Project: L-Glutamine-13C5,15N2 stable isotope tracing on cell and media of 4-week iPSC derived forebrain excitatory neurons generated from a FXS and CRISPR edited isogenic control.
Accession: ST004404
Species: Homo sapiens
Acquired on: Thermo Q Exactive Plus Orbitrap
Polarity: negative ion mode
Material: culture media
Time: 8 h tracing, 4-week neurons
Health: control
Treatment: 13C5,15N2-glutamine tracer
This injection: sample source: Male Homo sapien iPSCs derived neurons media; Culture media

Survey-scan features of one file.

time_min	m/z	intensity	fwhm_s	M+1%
4.73	235.072	1.7e5	14	16
4.75	172.957	4.9e5	32	-
4.75	350.028	4.6e5	25	-
4.76	679.081	1.4e5	20	-
4.78	351.133	1.5e5	15	-
4.80	170.091	6.9e5	17	-
4.80	147.044	3.8e5	17	-
4.81	502.011	2.8e5	16	24
4.81	338.037	2.6e5	14	18
4.83	166.053	8.5e5	17	-
4.90	267.066	7.1e5	23	-
4.90	657.099	2.7e5	20	-
4.90	170.996	2.5e5	43	-
4.90	96.976	1.7e5	83	-
4.95	588.127	3.0e5	12	-
4.95	251.071	2.1e5	21	-
4.97	270.976	1.4e5	13	-
4.97	411.057	9.1e5	11	16
4.97	489.035	1.4e5	10	-
5.02	123.055	9.2e5	10	-
5.02	90.008	7.2e5	9	-
5.02	117.019	2.1e5	9	-
5.04	136.051	1.1e6	10	-
5.04	80.964	4.9e5	82	-
5.04	566.145	4.4e5	13	-
5.04	131.090	4.3e5	7	-
5.04	103.039	2.7e5	30	-
5.04	137.046	1.7e5	14	-
5.07	90.026	4.7e5	24	-
5.07	100.998	1.6e5	16	-
5.07	322.069	1.5e5	10	-
5.11	225.089	5.3e5	9	-
5.11	114.018	4.4e5	13	-
5.11	155.035	3.2e5	16	-
5.11	134.048	2.5e5	7	-
5.11	230.105	2.3e5	14	-
5.11	148.062	1.8e5	17	-
5.11	212.057	1.7e5	16	-
5.11	269.116	1.6e5	9	-
5.11	144.019	1.6e5	11	-
5.11	180.077	1.5e5	16	-
5.11	217.073	1.4e5	14	-
5.11	227.105	1.4e5	7	-
5.11	220.084	1.4e5	4	-
5.14	117.020	4.6e5	6	-
5.14	228.089	4.1e5	10	-
5.14	158.035	3.7e5	14	-
5.14	94.003	2.7e5	10	-
5.14	255.100	2.6e5	10	-
5.14	243.100	2.6e5	10	-
5.14	182.046	2.3e5	10	-
5.14	172.051	2.3e5	9	-
5.14	121.059	2.1e5	7	-
5.14	177.041	2.0e5	16	-
5.14	149.035	2.0e5	14	-
5.14	149.054	1.8e5	14	-
5.14	187.073	1.7e5	7	-
5.14	230.068	1.6e5	9	-
5.14	158.054	1.6e5	14	-
5.14	201.089	1.5e5	14	-
5.14	106.036	1.5e5	4	-
5.14	217.084	1.5e5	13	-
5.14	267.100	1.5e5	12	-
5.14	146.046	1.5e5	16	-
5.14	215.093	1.5e5	16	-
5.14	123.030	1.4e5	16	-
5.14	97.003	1.4e5	13	-
5.14	244.084	1.4e5	10	-
5.16	209.948	1.6e5	6	-
5.18	134.048	7.0e5	6	-
5.18	80.964	5.1e5	9	-
5.21	79.955	5.0e5	9	-
5.21	253.085	1.7e5	10	-
5.28	237.068	3.3e5	6	-
5.28	236.976	2.1e5	9	-
5.30	112.016	9.2e5	7	-
5.30	114.018	8.4e5	4	-
5.30	255.100	5.1e5	11	-
5.30	224.094	4.5e5	6	-
5.30	244.084	3.3e5	6	-
5.30	141.020	3.0e5	11	-
5.30	231.088	2.3e5	4	-
5.30	110.071	2.1e5	45	-
5.30	167.057	2.1e5	11	-
5.30	134.059	2.0e5	6	-
5.30	160.087	1.9e5	6	-
5.30	280.132	1.5e5	6	-
5.30	199.081	1.5e5	8	-
5.30	245.079	1.5e5	8	-
5.30	285.111	1.4e5	4	-
5.30	265.084	1.4e5	6	-
5.33	237.054	1.6e5	8	-
5.35	131.090	7.5e5	38	-
5.35	137.103	5.7e5	38	-
5.35	171.102	1.7e5	7	-
5.37	114.018	9.9e5	6	-
5.37	121.028	4.0e5	7	-
5.37	237.115	3.8e5	6	-
5.37	113.019	3.2e5	21	-
5.37	73.028	2.6e5	67	-
5.37	157.009	1.8e5	8	-
5.37	112.003	1.7e5	7	-
5.37	239.140	1.6e5	4	-
5.37	168.077	1.5e5	8	-
5.38	435.176	4.7e5	23	-
5.40	141.030	3.4e5	8	-
5.40	237.064	3.4e5	6	-
5.40	84.027	3.3e5	10	-
5.40	121.059	3.1e5	11	-
5.40	119.035	2.8e5	14	-
5.40	139.061	2.2e5	8	-
5.40	142.061	2.2e5	6	-
5.40	103.029	2.2e5	18	-
5.40	221.068	1.9e5	10	-
5.40	114.023	1.9e5	11	-
5.40	171.031	1.8e5	6	-
5.40	85.039	1.8e5	10	-
5.40	125.054	1.6e5	6	-
5.40	155.009	1.5e5	7	-
5.40	158.081	1.5e5	7	-
5.42	259.074	8.7e5	55	-
5.42	113.013	3.8e5	16	-
5.42	299.092	2.8e5	23	-
5.42	160.019	2.3e5	16	-
5.42	436.179	1.4e5	18	-
5.44	237.081	1.2e6	20	-
5.44	156.006	8.1e5	16	-
5.44	115.026	3.3e5	18	-
5.44	102.055	1.9e5	10	-
5.45	244.084	3.0e5	4	-
5.47	253.086	5.5e5	11	-
5.47	223.073	4.2e5	4	-
5.47	227.104	4.0e5	4	-
5.47	257.115	3.7e5	10	-
5.47	269.081	3.4e5	9	-
5.47	246.100	3.0e5	4	-
5.47	190.081	2.2e5	17	-
5.47	241.121	2.2e5	7	-
5.47	238.074	2.0e5	8	-
5.47	227.094	1.9e5	10	-
5.47	228.052	1.8e5	7	-
5.47	265.121	1.7e5	4	-
5.47	276.101	1.6e5	13	-
5.47	260.078	1.5e5	13	-
5.47	295.131	1.5e5	4	-
5.47	247.095	1.4e5	6	-
5.47	293.116	1.4e5	4	-
5.47	204.077	1.4e5	6	-
5.47	267.074	2.8e5	20	-
5.51	128.034	1.1e6	30	-
5.51	79.955	1.0e6	24	-
5.51	251.071	3.7e5	11	-
5.51	264.100	3.0e5	10	-
5.51	156.031	2.3e5	6	-
5.51	163.070	2.1e5	14	-
5.51	473.175	1.8e5	10	-
5.51	256.120	1.6e5	14	-
5.51	290.116	1.5e5	8	-
5.51	310.142	1.5e5	6	-
5.52	237.101	1.0e6	11	-
5.52	237.209	3.6e5	24	-
5.52	478.189	1.6e5	24	-
5.52	448.180	1.6e5	51	-
5.54	73.016	1.2e6	6	-
5.54	115.014	9.2e5	7	-
5.54	97.003	4.8e5	24	-
5.54	158.054	4.6e5	24	-
5.54	109.003	4.6e5	8	-
5.54	188.082	3.2e5	11	-
5.54	189.089	3.1e5	30	-
5.54	93.027	3.0e5	13	-
5.54	152.082	2.9e5	24	-
5.54	193.065	2.9e5	13	-
5.54	72.992	2.8e5	6	-
5.54	139.014	2.8e5	14	-
5.54	175.025	2.7e5	8	-
5.54	148.070	2.6e5	13	-
5.54	220.084	2.6e5	10	-
5.54	129.045	2.4e5	24	-
5.54	129.030	2.4e5	8	-
5.54	237.053	2.4e5	6	-
5.54	160.087	2.3e5	20	-
5.54	257.079	2.3e5	10	-
5.54	96.032	2.3e5	7	-
5.54	199.081	2.3e5	10	-
5.54	164.057	2.3e5	18	-
5.54	194.056	2.2e5	16	-
5.54	204.052	2.2e5	33	-
5.54	226.084	2.1e5	6	-
5.54	207.052	2.0e5	6	-
5.54	145.015	1.9e5	11	-
5.54	85.039	1.9e5	18	-
5.54	260.115	1.8e5	10	-
5.54	272.116	1.7e5	6	-
5.54	178.098	1.7e5	7	-
5.54	195.052	1.6e5	7	-
5.54	226.093	1.4e5	10	-
5.54	140.985	1.4e5	7	-
5.56	75.007	1.2e6	108	-
5.56	100.998	9.8e5	6	-
